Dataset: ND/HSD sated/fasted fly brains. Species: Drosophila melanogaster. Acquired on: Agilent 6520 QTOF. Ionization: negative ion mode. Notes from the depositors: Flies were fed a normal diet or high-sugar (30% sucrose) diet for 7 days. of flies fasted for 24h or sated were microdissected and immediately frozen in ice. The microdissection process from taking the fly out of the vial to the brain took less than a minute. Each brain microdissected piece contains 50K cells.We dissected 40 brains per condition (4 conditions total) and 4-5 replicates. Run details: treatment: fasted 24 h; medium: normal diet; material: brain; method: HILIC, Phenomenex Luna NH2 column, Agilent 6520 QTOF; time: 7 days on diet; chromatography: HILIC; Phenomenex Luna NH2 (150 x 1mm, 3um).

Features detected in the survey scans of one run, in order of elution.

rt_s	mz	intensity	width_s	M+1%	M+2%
1036	141.018	7.3e2	10	-	-
1037	212.909	1.0e3	7	-	-
1037	236.859	8.3e2	18	-	-
1040	440.876	7.3e2	10	-	-
1041	274.878	1.0e3	7	-	-
1042	196.907	9.5e2	11	-	-
1042	312.900	8.0e2	26	-	-
1043	173.102	1.1e3	23	-	-
1043	325.020	9.1e2	22	-	-
1043	335.902	8.8e2	22	-	-
1044	156.944	1.9e3	57	-	-
1047	444.864	7.5e2	9	-	-
1047	176.929	6.6e2	14	-	-
1048	214.914	1.5e3	51	-	-
1049	255.234	1.2e3	11	-	-
1049	212.912	9.4e2	14	-	-
1049	338.897	8.7e2	19	-	-
1052	283.262	6.4e2	23	-	-
1053	283.266	6.4e2	28	-	-
1054	122.969	7.3e2	44	-	-
1056	691.975	1.3e3	15	-	-
1056	983.996	9.9e2	174	-	-
1056	346.877	6.5e2	36	-	-
1057	294.889	1.4e3	75	-	-
1057	338.893	6.7e2	4	-	-
1057	235.925	6.6e2	9	-	-
1058	268.899	7.5e2	25	-	-
1058	518.846	7.2e2	21	-	-
1059	371.867	7.1e2	45	-	-
1062	156.946	1.5e3	48	-	-
1062	257.923	7.0e2	14	-	-
1063	255.233	1.2e3	19	-	-
1063	259.921	7.6e2	10	-	-
1063	372.865	7.3e2	38	-	-
1064	121.028	8.9e2	15	-	-
1065	194.939	1.3e3	37	-	-
1066	171.005	1.3e3	10	-	-
1066	138.940	1.3e3	8	-	-
1066	444.863	7.4e2	28	-	-
1066	283.264	6.6e2	9	-	-
1067	442.866	1.3e3	72	-	-
1068	430.836	9.2e2	48	-	-
1068	188.902	9.0e2	20	-	-
1068	371.869	8.3e2	22	-	-
1069	311.901	1.1e3	40	-	-
1070	212.913	7.7e2	13	-	-
1070	318.887	6.5e2	7	-	-
1070	354.852	6.4e2	12	-	-
1071	138.938	1.1e3	11	-	-
1072	348.872	7.1e2	5	-	-
1073	270.931	6.8e2	14	-	-
1074	233.061	8.0e2	10	-	-
1074	176.044	8.0e2	48	-	-
1075	534.807	1.0e3	20	-	-
1075	173.105	9.5e2	23	-	-
1076	138.941	1.3e3	9	-	-
1077	287.912	1.8e3	66	-	-
1078	293.891	1.9e3	113	-	-
1078	214.914	1.7e3	76	-	-
1078	440.873	9.0e2	28	-	-
1078	257.925	8.6e2	16	-	-
1078	212.915	6.8e2	14	-	-
1079	294.888	1.5e3	14	-	-
1079	192.906	1.2e3	5	-	-
1079	283.267	6.4e2	12	-	-
1080	365.889	1.1e3	70	-	-
1080	268.901	7.8e2	38	-	-
1080	186.973	7.3e2	21	-	-
1081	196.905	1.5e3	35	-	-
1083	289.908	8.8e2	54	-	-
1084	354.856	7.9e2	21	-	-
1085	138.939	1.1e3	8	-	-
1085	143.107	8.3e2	27	-	-
1086	192.901	1.2e3	9	-	-
1088	255.233	1.1e3	18	-	-
1088	192.904	9.1e2	31	-	-
1089	372.867	7.9e2	32	-	-
1089	283.265	6.7e2	31	-	-
1090	196.905	1.4e3	36	-	-
1091	259.920	7.8e2	18	-	-
1093	194.935	1.1e3	9	-	-
1096	561.144	1.3e3	13	-	-
1100	212.918	6.4e2	12	-	-
1101	536.810	6.5e2	20	-	-
1102	171.138	7.6e2	21	-	-
1103	344.031	7.6e2	5	-	-
1104	121.031	8.9e2	27	-	-
1104	209.934	8.5e2	23	-	-
1104	435.081	7.4e2	5	-	-
1105	304.062	1.0e3	21	-	-
1105	500.842	7.0e2	30	-	-
1106	272.089	1.8e3	23	-	-
1106	328.058	1.0e3	19	-	-
1106	173.102	9.7e2	19	-	-
1107	143.048	7.1e2	15	-	-
1108	137.937	6.7e2	30	-	-
1111	274.881	1.8e3	71	-	-
1111	290.908	6.6e2	12	-	-
1113	287.911	1.4e3	13	-	-
1114	141.017	8.2e2	25	-	-
